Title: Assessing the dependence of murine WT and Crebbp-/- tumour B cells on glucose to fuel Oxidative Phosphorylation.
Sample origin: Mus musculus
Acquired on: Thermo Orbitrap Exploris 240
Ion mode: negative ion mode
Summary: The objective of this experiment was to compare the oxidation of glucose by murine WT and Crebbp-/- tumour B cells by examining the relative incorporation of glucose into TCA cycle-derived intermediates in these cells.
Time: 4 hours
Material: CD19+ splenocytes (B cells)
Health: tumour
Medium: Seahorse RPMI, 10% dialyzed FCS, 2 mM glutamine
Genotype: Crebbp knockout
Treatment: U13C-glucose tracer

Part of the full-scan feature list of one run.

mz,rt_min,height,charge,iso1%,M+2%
856.673,15.41,2.7e5,-,-,-
750.709,15.41,2.5e5,-,-,-
689.740,15.41,1.6e5,-,-,-
469.824,15.41,1.4e5,-,-,-
603.772,15.41,1.3e5,-,-,-
742.722,15.41,1.2e5,-,-,-
284.898,15.41,1.0e5,-,-,-
795.704,15.41,1.0e5,-,-,-
656.753,15.41,9.0e4,1,42,-
116.929,15.41,7.3e4,-,-,-
617.779,15.41,7.1e4,-,-,-
668.763,15.41,5.6e4,-,-,-
394.860,15.41,5.3e4,-,-,-
328.888,15.41,5.1e4,-,-,-
731.730,15.41,4.8e4,-,-,-
659.770,15.41,4.6e4,-,-,-
363.860,15.42,3.8e5,-,-,-
424.829,15.42,3.7e5,-,-,-
644.744,15.42,3.4e5,1,18,-
578.773,15.42,1.8e5,-,-,-
636.757,15.42,1.7e5,-,-,-
872.647,15.42,1.5e5,-,-,-
583.775,15.42,1.2e5,-,-,-
477.811,15.42,9.8e4,-,-,-
194.906,15.42,9.0e4,-,-,-
288.896,15.42,7.9e4,-,-,-
611.758,15.42,7.6e4,-,-,-
622.763,15.42,5.7e4,-,-,-
684.737,15.42,5.3e4,-,-,-
472.808,15.44,3.9e5,-,-,-
538.780,15.44,3.5e5,-,-,-
660.718,15.44,2.1e5,-,-,-
371.847,15.44,2.0e5,-,-,-
766.683,15.44,1.6e5,-,-,-
516.798,15.44,1.5e5,-,-,-
888.621,15.44,1.4e5,-,-,-
391.843,15.44,1.4e5,-,-,-
485.798,15.44,1.2e5,-,-,-
599.749,15.44,9.7e4,-,-,-
180.932,15.44,9.4e4,-,-,-
668.705,15.44,7.9e4,-,-,-
619.745,15.44,5.3e4,-,-,-
425.331,15.44,5.2e4,-,-,-
364.858,15.44,4.6e4,-,-,-
366.844,15.45,7.5e5,-,-,-
554.754,15.45,3.2e5,-,-,-
532.772,15.45,1.9e5,-,-,-
676.692,15.45,1.8e5,-,-,-
594.747,15.45,1.6e5,-,-,-
379.833,15.45,1.4e5,1,37,-
782.657,15.45,1.3e5,-,-,-
368.842,15.45,1.1e5,-,-,-
441.802,15.45,1.1e5,-,-,-
501.772,15.45,9.8e4,-,-,-
493.785,15.45,8.0e4,-,-,-
615.723,15.45,7.5e4,-,-,-
399.830,15.45,7.2e4,-,-,-
638.737,15.45,7.2e4,-,-,-
556.752,15.45,7.1e4,-,-,-
410.834,15.45,6.3e4,-,-,-
222.924,15.45,5.2e4,-,-,-
474.807,15.45,5.1e4,-,-,-
344.862,15.45,4.8e4,-,-,-
678.691,15.45,4.4e4,-,-,-
534.770,15.45,3.9e4,-,-,-
80.965,15.47,7.9e5,-,-,-
448.790,15.47,7.1e5,1,8,20
488.782,15.47,2.5e5,-,-,-
570.728,15.47,2.5e5,-,-,-
440.803,15.47,2.1e5,-,-,-
798.631,15.47,1.2e5,1,27,46
610.721,15.47,1.0e5,-,-,-
509.759,15.47,9.3e4,1,35,-
572.726,15.47,7.8e4,-,-,-
654.711,15.47,7.8e4,-,-,-
387.820,15.47,7.6e4,-,-,-
632.728,15.47,7.5e4,-,-,-
490.781,15.47,5.7e4,-,-,-
776.650,15.47,5.0e4,-,-,-
388.852,15.47,4.9e4,-,-,-
624.710,15.47,4.4e4,-,-,-
694.665,15.47,4.4e4,-,-,-
665.700,15.47,4.4e4,-,-,-
816.604,15.47,4.4e4,-,-,-
685.680,15.47,3.8e4,-,-,-
382.818,15.49,6.8e5,-,-,-
154.915,15.49,6.5e5,-,-,-
194.908,15.49,3.0e5,-,-,-
548.746,15.49,2.1e5,-,-,-
504.757,15.49,2.0e5,-,-,-
456.777,15.49,1.5e5,1,48,-
692.666,15.49,1.3e5,-,-,-
814.605,15.49,1.0e5,-,-,-
426.808,15.49,1.0e5,-,-,-
670.685,15.49,8.9e4,-,-,-
792.623,15.49,7.0e4,-,-,-
526.764,15.49,6.4e4,-,-,-
517.746,15.49,6.2e4,-,-,-
639.684,15.49,6.0e4,-,-,-
754.666,15.49,5.7e4,-,-,-
